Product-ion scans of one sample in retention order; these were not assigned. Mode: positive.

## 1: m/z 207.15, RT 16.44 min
#           mass/charge int
1           71.955      13
2           90.932      4
3           100.933     5
4           123.030     4
5           128.994     7
6           132.997     46
7           144.945     32
8           146.809     6
9           150.941     100
10          161.033     5
11          163.005     6
12          165.117     10
13          173.929     6
14          177.155     2
15          178.942     7
16          189.011     29
17          189.951     3
18          192.950     2

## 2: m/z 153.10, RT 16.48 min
#           mass/charge int
1           79.000      5
2           84.111      13
3           88.964      26
4           94.030      12
5           94.915      42
6           110.959     31
7           125.003     32
8           126.000     7
9           135.025     100
10          135.891     96
11          138.932     32

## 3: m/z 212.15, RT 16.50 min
#           mass/charge int
1           93.910      6
2           109.050     2
3           125.943     8
4           136.056     1
5           136.941     2
6           142.074     2
7           150.040     4
8           156.098     7
9           163.027     7
10          165.872     3
11          167.101     6
12          170.043     100
13          175.841     3
14          180.114     16
15          183.987     13
16          193.966     48
17          195.098     26
18          197.215     7

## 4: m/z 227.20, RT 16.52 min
#           mass/charge int
1           90.882      7
2           122.905     4
3           144.969     5
4           157.072     4
5           158.866     54
6           168.974     3
7           169.929     100
8           170.921     34
9           183.947     9
10          185.122     21
11          191.147     17
12          195.013     26
13          196.005     83
14          199.120     3
15          208.900     67
16          210.203     4
17          210.912     5
18          213.068     3

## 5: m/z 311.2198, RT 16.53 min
#           mass/charge int
1           144.993     14
2           148.912     16
3           154.903     13
4           165.081     17
5           172.804     10
6           204.771     33
7           206.935     13
8           211.120     9
9           222.968     11
10          224.912     20
11          229.111     13
12          249.145     8
13          253.129     58
14          255.069     8
15          267.125     51
16          270.119     7
17          280.917     34
18          294.986     100

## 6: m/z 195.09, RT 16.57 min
#           mass/charge int
1           88.945      16
2           97.045      1
3           106.041     1
4           125.097     2
5           132.975     10
6           135.004     4
7           137.076     2
8           137.986     19
9           139.112     1
10          148.842     7
11          149.996     1
12          151.033     10
13          153.017     7
14          162.811     100
15          166.986     6
16          175.124     2
17          176.890     37

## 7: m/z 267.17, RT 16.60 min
#           mass/charge int
1           147.058     10
2           166.922     5
3           182.031     13
4           184.983     6
5           193.039     8
6           204.090     5
7           206.988     4
8           209.155     13
9           209.903     4
10          210.949     39
11          221.015     9
12          225.085     4
13          231.155     21
14          234.999     21
15          239.161     7
16          249.118     44
17          250.893     100
18          251.831     4

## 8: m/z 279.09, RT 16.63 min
#           mass/charge int
1           135.095     1
2           148.835     62
3           172.936     2
4           191.015     1
5           195.136     2
6           200.895     100
7           202.961     3
8           203.869     2
9           204.805     97
10          218.896     3
11          222.969     7
12          233.038     4
13          237.099     2
14          243.042     4
15          246.909     29
16          261.095     12
17          261.960     2
18          263.905     1

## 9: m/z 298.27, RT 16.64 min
#           mass/charge int
1           135.054     3
2           144.014     3
3           183.161     2
4           184.010     2
5           193.172     2
6           238.245     2
7           241.869     4
8           245.143     3
9           248.075     5
10          251.975     31
11          256.036     3
12          263.140     12
13          267.087     4
14          269.986     4
15          279.235     3
16          280.006     100
17          281.103     20
18          281.942     60

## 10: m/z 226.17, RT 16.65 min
#           mass/charge int
1           119.956     3
2           123.862     3
3           139.122     2
4           142.010     12
5           144.112     2
6           147.843     5
7           152.958     2
8           162.935     4
9           169.948     100
10          177.996     5
11          179.906     5
12          183.944     77
13          190.166     2
14          194.082     13
15          198.043     7
16          207.942     21
17          208.962     12
18          211.100     4

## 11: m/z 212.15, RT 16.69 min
#           mass/charge int
1           71.992      4
2           107.029     2
3           124.011     4
4           125.934     26
5           133.873     3
6           139.125     3
7           149.121     4
8           152.069     5
9           162.844     23
10          165.991     4
11          167.038     3
12          170.062     100
13          179.918     49
14          181.114     2
15          184.179     10
16          192.775     3
17          193.941     45
18          195.015     35

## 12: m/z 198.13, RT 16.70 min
#           mass/charge int
1           71.036      5
2           95.863      5
3           96.904      8
4           108.942     4
5           120.909     6
6           124.068     8
7           125.949     5
8           128.075     9
9           136.027     5
10          141.859     12
11          152.035     5
12          156.192     5
13          162.106     5
14          163.091     7
15          165.870     43
16          171.120     4
17          179.895     100
18          180.980     13

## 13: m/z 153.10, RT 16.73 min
#           mass/charge int
1           58.948      2
2           84.035      2
3           93.035      3
4           95.050      6
5           104.999     4
6           108.909     4
7           111.044     2
8           120.872     100
9           122.996     3
10          125.038     9
11          135.031     23
12          135.950     12
13          139.116     4

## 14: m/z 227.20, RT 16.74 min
#           mass/charge int
1           123.071     3
2           127.055     4
3           128.897     4
4           135.103     7
5           139.053     3
6           144.835     5
7           157.074     4
8           158.845     28
9           166.948     7
10          169.950     100
11          171.047     22
12          183.795     7
13          185.056     17
14          191.095     12
15          194.954     33
16          195.981     82
17          201.177     4
18          209.008     70

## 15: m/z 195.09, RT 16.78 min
#           mass/charge int
1           89.025      29
2           96.904      7
3           107.043     4
4           110.935     7
5           118.921     7
6           126.852     9
7           132.968     49
8           135.081     9
9           137.112     9
10          137.988     51
11          144.949     5
12          146.957     8
13          148.936     42
14          151.011     16
15          152.914     4
16          161.913     5
17          164.958     7
18          176.923     100

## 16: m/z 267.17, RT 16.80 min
#           mass/charge int
1           97.971      4
2           98.920      12
3           109.140     3
4           154.850     8
5           163.029     4
6           172.949     3
7           184.866     4
8           203.058     5
9           206.929     20
10          210.867     24
11          220.895     9
12          225.118     15
13          231.154     8
14          234.919     18
15          236.944     6
16          249.005     51
17          250.816     100
18          252.039     9

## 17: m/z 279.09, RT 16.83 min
#           mass/charge int
1           148.850     44
2           166.869     1
3           173.004     2
4           177.135     1
5           185.860     1
6           200.888     100
7           203.935     2
8           204.794     58
9           210.157     2
10          211.127     1
11          219.021     1
12          223.060     3
13          233.163     2
14          237.077     1
15          246.983     25
16          251.162     2
17          261.171     7

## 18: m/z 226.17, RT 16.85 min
#           mass/charge int
1           99.954      2
2           113.857     3
3           142.000     8
4           148.005     5
5           155.957     6
6           164.002     3
7           164.961     1
8           165.919     4
9           169.011     2
10          170.023     100
11          179.988     7
12          181.003     3
13          181.838     3
14          183.949     36
15          193.979     7
16          208.048     15
17          209.256     5
18          209.978     4

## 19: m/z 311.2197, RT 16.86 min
#           mass/charge int
1           90.910      14
2           108.959     12
3           130.918     12
4           145.037     16
5           148.921     16
6           155.073     17
7           204.775     28
8           207.021     17
9           209.035     11
10          225.122     25
11          239.120     14
12          253.067     18
13          267.086     65
14          268.932     20
15          281.061     98
16          295.042     100
17          296.176     19
18          304.328     15

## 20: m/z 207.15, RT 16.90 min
#           mass/charge int
1           71.903      8
2           88.952      43
3           107.075     7
4           128.946     7
5           130.920     8
6           132.835     58
7           136.911     11
8           144.960     42
9           147.077     7
10          148.969     9
11          150.878     100
12          160.972     6
13          163.153     7
14          164.959     19
15          174.861     27
16          178.925     11
17          189.015     62
18          190.884     26

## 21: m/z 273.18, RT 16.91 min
#           mass/charge int
1           94.988      3
2           120.008     3
3           120.865     4
4           157.038     3
5           199.106     5
6           200.924     4
7           204.921     3
8           213.078     4
9           215.126     4
10          217.218     12
11          226.977     11
12          229.128     4
13          230.953     3
14          236.992     6
15          241.068     19
16          245.144     10
17          254.985     100
18          256.100     5

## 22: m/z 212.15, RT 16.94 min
#           mass/charge int
1           95.090      4
2           96.004      3
3           111.868     2
4           119.005     5
5           123.003     4
6           124.130     3
7           126.045     13
8           134.035     4
9           135.020     4
10          163.008     8
11          166.040     5
12          168.118     5
13          169.916     100
14          176.902     6
15          180.038     15
16          184.210     3
17          193.997     42
18          194.966     36

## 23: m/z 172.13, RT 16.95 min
#           mass/charge int
1           70.044      2
2           71.977      15
3           84.989      2
4           86.877      2
5           88.877      26
6           90.018      21
7           102.028     3
8           108.876     2
9           112.028     2
10          112.927     3
11          126.059     9
12          128.029     19
13          129.916     4
14          141.130     6
15          153.973     52
16          154.978     100

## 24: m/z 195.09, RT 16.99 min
#           mass/charge int
1           88.925      11
2           97.036      2
3           106.962     1
4           121.052     1
5           130.827     1
6           132.966     13
7           134.886     3
8           136.922     3
9           137.927     14
10          139.047     3
11          148.960     9
12          153.030     3
13          162.154     3
14          162.861     100
15          167.149     5
16          177.017     31
17          178.072     4
18          180.849     2

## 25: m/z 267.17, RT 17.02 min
#           mass/charge int
1           98.951      7
2           118.908     24
3           133.037     20
4           154.904     14
5           160.907     6
6           171.055     8
7           189.008     8
8           207.208     5
9           211.036     50
10          221.084     14
11          223.186     7
12          225.043     18
13          231.071     11
14          235.032     21
15          236.959     5
16          249.136     67
17          250.870     100
18          252.020     8

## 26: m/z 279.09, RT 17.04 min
#           mass/charge int
1           148.850     47
2           166.868     1
3           173.006     2
4           200.935     100
5           204.239     5
6           204.891     83
7           219.165     4
8           222.976     5
9           229.041     1
10          233.007     3
11          243.115     2
12          246.938     30
13          251.046     1
14          261.174     6

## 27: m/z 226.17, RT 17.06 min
#           mass/charge int
1           83.042      8
2           100.027     4
3           140.947     3
4           141.983     26
5           147.886     6
6           152.104     4
7           155.028     2
8           160.002     4
9           166.035     3
10          169.861     100
11          179.909     9
12          180.937     8
13          184.010     89
14          194.058     6
15          198.102     5
16          208.029     20
17          208.998     3
18          210.037     16

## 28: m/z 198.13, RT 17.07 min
#           mass/charge int
1           108.133     6
2           109.946     6
3           113.863     6
4           120.878     7
5           124.009     12
6           125.035     100
7           128.101     21
8           136.009     43
9           142.961     5
10          150.951     8
11          155.025     10
12          163.011     17
13          165.146     6
14          165.992     88
15          169.952     12
16          179.980     98
17          181.067     27
18          182.959     15

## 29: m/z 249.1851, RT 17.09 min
#           mass/charge int
1           132.963     4
2           147.000     4
3           161.177     2
4           171.155     3
5           172.982     5
6           175.055     12
7           188.983     11
8           191.025     4
9           193.003     4
10          202.925     7
11          205.101     8
12          207.097     7
13          213.164     8
14          216.922     14
15          221.100     5
16          231.049     100
17          231.786     2
18          234.823     3

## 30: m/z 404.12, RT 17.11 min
#           mass/charge int
1           199.972     16
2           203.900     38
3           255.136     16
4           261.124     26
5           266.288     11
6           286.177     32
7           326.938     65
8           341.129     13
9           344.099     49
10          345.651     53
11          354.199     22
12          358.178     100
13          368.963     23
14          372.162     98
15          372.969     15
16          386.167     10
17          387.196     47
18          395.666     92

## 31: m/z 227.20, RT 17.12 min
#           mass/charge int
1           115.928     3
2           138.918     3
3           153.001     3
4           156.985     4
5           158.805     25
6           164.977     15
7           169.953     100
8           171.164     6
9           181.150     4
10          183.960     7
11          185.063     8
12          191.038     7
13          194.981     36
14          195.895     73
15          198.907     3
16          209.022     46
17          210.016     7
18          211.011     3

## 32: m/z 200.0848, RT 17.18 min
#           mass/charge int
1           69.877      3
2           80.968      3
3           87.916      10
4           90.917      2
5           98.083      2
6           116.094     8
7           125.964     29
8           126.962     8
9           129.910     9
10          140.089     11
11          154.910     50
12          157.083     13
13          165.125     3
14          167.842     55
15          172.028     100
16          182.036     58
17          182.785     19
18          185.207     3

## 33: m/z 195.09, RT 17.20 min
#           mass/charge int
1           95.009      2
2           106.955     3
3           116.835     3
4           124.948     2
5           127.008     2
6           130.966     2
7           133.037     5
8           135.000     8
9           137.990     15
10          138.942     2
11          148.972     7
12          151.075     2
13          162.837     100
14          167.161     1
15          174.795     2
16          176.947     38
17          180.812     3

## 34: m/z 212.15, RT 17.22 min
#           mass/charge int
1           81.023      5
2           85.962      2
3           114.066     6
4           126.020     9
5           133.920     3
6           152.156     4
7           152.878     2
8           155.871     4
9           161.833     1
10          165.825     5
11          169.956     100
12          179.947     39
13          180.967     3
14          181.907     5
15          183.028     3
16          194.003     39
17          195.118     35
18          196.867     5

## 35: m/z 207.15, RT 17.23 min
#           mass/charge int
1           71.916      27
2           72.994      7
3           115.870     3
4           117.117     3
5           122.907     4
6           129.092     8
7           131.038     4
8           132.953     60
9           138.993     2
10          145.026     21
11          146.943     6
12          151.054     100
13          161.056     8
14          165.037     22
15          174.882     37
16          189.033     61
17          189.885     4
18          190.861     16

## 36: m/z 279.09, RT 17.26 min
#           mass/charge int
1           119.014     1
2           148.885     59
3           166.967     3
4           172.082     1
5           172.905     3
6           195.030     1
7           200.921     100
8           204.064     2
9           204.794     86
10          218.977     3
11          222.958     4
12          233.084     1
13          243.024     1
14          246.964     27
15          250.818     3
16          261.037     9
17          261.923     1

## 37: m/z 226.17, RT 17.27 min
#           mass/charge int
1           141.968     11
2           150.959     2
3           152.201     4
4           155.162     4
5           156.044     3
6           162.878     2
7           164.962     2
8           165.951     2
9           169.960     100
10          179.976     14
11          181.921     3
12          184.004     65
13          193.076     3
14          193.987     5
15          197.964     9
16          207.925     20
17          209.024     4
18          209.877     3

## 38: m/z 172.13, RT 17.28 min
#           mass/charge int
1           84.000      1
2           88.926      28
3           89.929      40
4           112.000     1
5           112.869     1
6           114.121     1
7           125.886     12
8           128.051     17
9           143.964     9
10          153.991     33
11          154.988     100
12          158.121     1

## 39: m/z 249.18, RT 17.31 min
#           mass/charge int
1           111.044     2
2           115.148     2
3           121.032     3
4           161.034     2
5           166.936     2
6           170.935     5
7           173.082     3
8           175.122     5
9           186.971     2
10          189.015     9
11          192.930     12
12          203.012     4
13          205.078     8
14          206.931     4
15          216.902     14
16          221.075     6
17          231.068     100
18          231.981     2

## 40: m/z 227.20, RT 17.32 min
#           mass/charge int
1           106.971     4
2           120.886     6
3           132.836     9
4           138.970     4
5           158.902     10
6           164.038     4
7           165.066     28
8           169.070     5
9           169.952     100
10          171.000     8
11          182.897     3
12          184.062     9
13          185.073     8
14          191.091     6
15          194.975     30
16          195.984     75
17          209.021     71
18          214.826     5

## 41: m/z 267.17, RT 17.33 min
#           mass/charge int
1           119.016     5
2           133.031     9
3           135.152     5
4           141.125     3
5           152.926     5
6           154.920     8
7           160.960     3
8           190.077     3
9           211.024     24
10          217.124     3
11          221.082     18
12          223.139     6
13          225.094     11
14          231.185     7
15          234.920     12
16          237.061     4
17          248.991     73
18          250.799     100

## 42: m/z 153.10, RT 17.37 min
#           mass/charge int
1           86.879      2
2           108.940     4
3           120.894     100
4           123.000     1
5           135.092     11
6           138.940     15

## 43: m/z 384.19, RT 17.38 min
#           mass/charge int
1           132.965     1
2           149.045     3
3           176.814     5
4           222.938     6
5           226.854     1
6           240.932     100
7           271.887     8
8           321.278     1
9           337.960     4
10          349.066     1
11          352.086     8
12          366.192     4
13          366.875     27

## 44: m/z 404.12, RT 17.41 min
#           mass/charge int
1           132.878     5
2           150.871     8
3           261.710     4
4           288.833     9
5           317.243     10
6           322.165     20
7           327.113     28
8           327.862     6
9           341.072     30
10          344.057     14
11          355.797     9
12          358.021     100
13          371.800     46
14          372.321     20
15          376.195     7
16          381.261     19
17          386.138     39
18          386.969     4

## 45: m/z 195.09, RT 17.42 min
#           mass/charge int
1           88.948      14
2           104.992     5
3           109.058     1
4           123.034     1
5           132.989     4
6           134.959     7
7           137.024     3
8           138.026     29
9           148.982     18
10          151.055     3
11          153.054     7
12          161.989     7
13          162.813     100
14          166.944     4
15          177.044     24
16          179.963     3
17          180.970     2

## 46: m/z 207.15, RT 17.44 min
#           mass/charge int
1           71.876      8
2           88.936      44
3           107.121     10
4           116.957     4
5           118.985     4
6           128.902     8
7           130.840     5
8           132.974     64
9           144.950     47
10          146.842     10
11          150.939     100
12          162.899     7
13          165.038     18
14          174.895     45
15          178.960     12
16          189.085     38
17          190.787     11
18          192.924     4

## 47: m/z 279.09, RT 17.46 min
#           mass/charge int
1           148.861     65
2           166.944     3
3           173.123     1
4           195.109     1
5           197.030     3
6           200.927     100
7           204.800     94
8           207.098     2
9           210.865     2
10          223.113     4
11          233.034     5
12          237.042     2
13          243.092     1
14          246.992     28
15          251.172     2
16          260.955     7
17          261.998     1

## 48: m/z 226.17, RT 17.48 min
#           mass/charge int
1           86.043      2
2           134.105     2
3           138.025     4
4           141.999     2
5           147.997     5
6           149.144     4
7           152.032     10
8           163.026     2
9           164.107     2
10          166.967     3
11          169.934     100
12          179.902     7
13          184.014     77
14          194.002     11
15          198.122     2
16          207.972     11
17          208.999     8
18          209.925     10

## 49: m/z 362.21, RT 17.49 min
#           mass/charge int
1           151.083     4
2           164.881     12
3           184.833     4
4           190.121     7
5           213.037     11
6           214.786     7
7           228.000     3
8           249.962     49
9           256.287     6
10          262.095     15
11          279.946     12
12          287.862     8
13          302.953     5
14          316.035     13
15          327.209     7
16          345.102     100
17          345.941     8
18          354.219     31

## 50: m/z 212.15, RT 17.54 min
#           mass/charge int
1           93.957      4
2           111.045     3
3           113.971     2
4           119.872     4
5           125.916     13
6           127.918     8
7           134.073     6
8           137.116     3
9           139.116     2
10          140.128     2
11          163.108     18
12          165.998     7
13          170.025     100
14          180.009     14
15          184.127     16
16          185.134     2
17          194.001     31
18          194.988     13

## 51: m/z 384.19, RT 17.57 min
#           mass/charge int
1           177.036     6
2           223.042     7
3           240.811     100
4           251.162     5
5           254.031     5
6           262.915     8
7           272.045     46
8           296.239     8
9           303.099     10
10          314.004     17
11          321.122     6
12          338.128     44
13          348.352     9
14          351.995     38
15          362.112     18
16          366.338     41
17          367.126     16
18          375.244     8

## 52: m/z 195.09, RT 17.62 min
#           mass/charge int
1           88.902      9
2           121.154     3
3           123.940     1
4           127.043     1
5           132.930     8
6           134.953     9
7           137.960     19
8           138.963     2
9           148.943     7
10          150.962     1
11          152.810     5
12          161.953     1
13          162.796     100
14          176.872     26
15          178.144     3
16          180.905     2

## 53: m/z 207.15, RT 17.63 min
#           mass/charge int
1           71.954      18
2           90.981      4
3           117.116     7
4           129.060     4
5           130.973     5
6           132.902     59
7           136.963     6
8           140.888     5
9           145.036     35
10          150.990     100
11          161.048     5
12          162.013     5
13          164.988     15
14          174.187     5
15          174.849     23
16          179.039     8
17          189.054     27
18          191.917     4

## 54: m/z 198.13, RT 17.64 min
#           mass/charge int
1           83.083      5
2           83.924      17
3           97.042      11
4           110.044     7
5           113.879     30
6           123.969     22
7           135.863     14
8           142.040     6
9           149.959     13
10          151.861     16
11          153.040     30
12          153.878     7
13          156.088     20
14          164.036     19
15          165.963     100
16          167.959     6
17          169.980     63
18          180.883     20

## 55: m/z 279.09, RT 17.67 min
#           mass/charge int
1           148.860     41
2           172.850     2
3           185.997     1
4           200.903     100
5           203.252     1
6           204.242     6
7           204.839     64
8           218.854     4
9           222.968     3
10          232.949     4
11          243.166     1
12          247.055     19
13          250.869     1
14          261.104     4

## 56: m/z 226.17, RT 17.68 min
#           mass/charge int
1           81.044      3
2           100.036     2
3           141.033     4
4           141.966     15
5           148.091     4
6           154.944     4
7           155.826     5
8           170.068     88
9           177.139     6
10          177.802     2
11          183.937     100
12          193.938     11
13          208.071     28
14          209.113     19
15          209.873     5
16          210.853     6
17          211.968     5
18          219.118     6

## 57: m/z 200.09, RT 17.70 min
#           mass/charge int
1           71.944      4
2           82.881      7
3           87.903      9
4           102.120     4
5           124.125     6
6           125.037     6
7           125.988     39
8           126.880     24
9           129.983     5
10          143.960     7
11          147.038     3
12          151.923     6
13          155.010     19
14          167.881     46
15          169.888     4
16          171.985     100
17          181.989     52
18          183.025     16

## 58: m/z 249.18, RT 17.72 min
#           mass/charge int
1           132.883     4
2           134.979     3
3           159.037     3
4           160.947     2
5           167.127     3
6           171.024     2
7           175.034     4
8           189.106     10
9           191.174     7
10          193.006     4
11          203.032     7
12          204.974     8
13          207.262     6
14          213.164     1
15          216.848     22
16          220.941     5
17          231.020     100
18          232.092     1

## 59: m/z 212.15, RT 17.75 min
#           mass/charge int
1           94.125      1
2           119.048     2
3           120.112     2
4           125.990     13
5           133.048     1
6           133.968     3
7           136.833     2
8           138.064     4
9           141.875     2
10          163.012     11
11          164.206     1
12          165.928     4
13          169.963     100
14          171.213     2
15          179.897     11
16          184.061     5
17          194.125     32
18          194.973     24

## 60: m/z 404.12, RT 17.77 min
#           mass/charge int
1           245.167     2
2           267.250     4
3           289.883     7
4           312.870     6
5           315.666     13
6           335.708     11
7           341.213     73
8           357.083     34
9           358.032     77
10          368.148     12
11          371.200     10
12          372.016     100
13          375.461     7
14          376.212     10
15          385.766     16
16          386.321     19

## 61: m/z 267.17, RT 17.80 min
#           mass/charge int
1           98.955      5
2           119.103     2
3           133.062     2
4           145.074     3
5           154.991     7
6           185.818     2
7           190.906     2
8           210.887     21
9           213.235     2
10          219.169     2
11          220.943     3
12          222.936     3
13          225.027     2
14          231.089     9
15          234.897     7
16          237.121     5
17          248.951     19
18          250.842     100

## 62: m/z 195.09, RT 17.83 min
#           mass/charge int
1           88.924      54
2           96.949      4
3           108.904     7
4           121.962     3
5           124.870     4
6           130.874     3
7           132.989     19
8           135.015     6
9           138.009     34
10          138.872     6
11          144.870     5
12          148.895     19
13          150.070     4
14          150.961     9
15          164.993     7
16          165.958     2
17          177.113     100
18          180.862     3

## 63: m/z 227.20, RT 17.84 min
#           mass/charge int
1           132.995     2
2           141.870     3
3           142.947     2
4           158.913     26
5           165.098     5
6           166.919     4
7           169.886     89
8           170.945     15
9           173.047     5
10          184.109     8
11          185.121     20
12          195.020     32
13          195.895     100
14          198.952     5
15          205.197     2
16          208.951     51
17          210.784     2
18          212.257     9

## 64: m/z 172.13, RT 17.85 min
#           mass/charge int
1           70.951      2
2           71.885      9
3           72.881      5
4           83.959      2
5           88.894      52
6           89.968      35
7           95.934      3
8           98.101      8
9           110.956     2
10          115.897     4
11          119.033     2
12          124.037     4
13          125.988     19
14          127.096     9
15          127.895     7
16          143.870     3
17          154.034     54
18          154.944     100

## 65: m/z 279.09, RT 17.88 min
#           mass/charge int
1           148.863     46
2           167.208     2
3           192.993     1
4           200.955     100
5           204.778     66
6           219.000     4
7           233.030     5
8           246.902     27
9           261.052     6

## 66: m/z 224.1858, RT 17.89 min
#           mass/charge int
1           131.123     3
2           141.977     18
3           143.033     3
4           162.864     3
5           166.004     6
6           169.971     100
7           180.054     24
8           181.987     5
9           184.044     61
10          188.023     3
11          194.023     6
12          195.113     3
13          197.023     5
14          198.242     7
15          208.006     30
16          209.039     15
17          209.915     14
18          210.927     7

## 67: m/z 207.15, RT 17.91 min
#           mass/charge int
1           72.036      6
2           73.053      6
3           88.922      29
4           90.892      3
5           131.039     5
6           132.869     56
7           144.999     38
8           146.936     5
9           148.999     5
10          150.874     100
11          161.147     3
12          163.968     3
13          164.918     11
14          171.087     3
15          173.843     4
16          174.936     30
17          179.108     5
18          189.061     32

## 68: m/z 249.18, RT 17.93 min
#           mass/charge int
1           147.012     3
2           157.110     4
3           159.127     3
4           160.992     8
5           165.069     4
6           167.190     4
7           173.000     4
8           175.056     3
9           185.088     3
10          189.045     12
11          190.991     12
12          193.030     11
13          202.910     5
14          204.995     7
15          206.981     6
16          212.907     4
17          216.793     28
18          231.037     100

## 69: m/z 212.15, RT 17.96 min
#           mass/charge int
1           93.868      3
2           113.974     3
3           119.048     8
4           123.138     3
5           126.064     9
6           134.114     4
7           136.954     2
8           138.953     5
9           142.077     4
10          142.890     2
11          151.998     4
12          162.885     16
13          165.987     4
14          170.038     100
15          180.063     28
16          184.222     18
17          194.020     38
18          195.088     30

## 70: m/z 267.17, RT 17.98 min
#           mass/charge int
1           98.876      9
2           154.838     17
3           161.077     8
4           168.948     5
5           195.075     5
6           207.150     7
7           210.957     32
8           221.075     12
9           224.012     5
10          225.149     23
11          235.000     38
12          236.924     8
13          239.035     5
14          245.141     5
15          249.148     43
16          250.098     4
17          250.948     100
18          251.895     6

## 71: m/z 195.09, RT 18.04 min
#           mass/charge int
1           88.947      11
2           94.864      2
3           96.921      4
4           107.014     2
5           109.882     1
6           122.834     2
7           127.082     3
8           130.892     6
9           133.098     10
10          135.038     6
11          136.038     2
12          137.840     28
13          139.038     2
14          148.811     5
15          150.963     7
16          162.854     100
17          165.016     4
18          177.018     37

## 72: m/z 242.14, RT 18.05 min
#           mass/charge int
1           82.915      5
2           87.934      12
3           101.938     19
4           115.856     13
5           127.979     7
6           130.063     7
7           158.023     35
8           172.039     7
9           178.119     7
10          179.974     7
11          186.021     100
12          198.030     18
13          200.032     74
14          209.975     37
15          211.858     23
16          213.815     6
17          223.938     67
18          225.167     26

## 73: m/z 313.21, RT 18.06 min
#           mass/charge int
1           119.084     8
2           154.988     25
3           167.011     10
4           198.791     14
5           201.008     18
6           204.852     31
7           211.202     11
8           253.105     21
9           254.939     9
10          257.124     13
11          267.271     14
12          269.145     9
13          271.191     13
14          277.120     14
15          280.929     100
16          283.060     10
17          284.872     9
18          295.133     100

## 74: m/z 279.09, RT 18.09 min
#           mass/charge int
1           148.859     61
2           166.863     3
3           173.068     4
4           195.006     3
5           200.918     89
6           203.965     2
7           204.831     100
8           211.126     2
9           219.133     2
10          221.118     1
11          222.994     3
12          233.020     3
13          236.994     1
14          242.986     1
15          247.045     31
16          251.045     3
17          260.994     8
18          262.247     1

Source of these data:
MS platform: LTQ Orbitrap XL
Study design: Non-target screening of polar organic contaminants in Swiss wastewater effluent using high resolution MS/MS.
Preparation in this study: LC-HRMS/MS on LTQ Orbitrap XL, positive electrospray ionization mode.
Sample: method: positive mode, LTQ Orbitrap XL; material: wastewater effluent
Title: Characterising Swiss Wastewater with HR-MS/MS 2014
Repository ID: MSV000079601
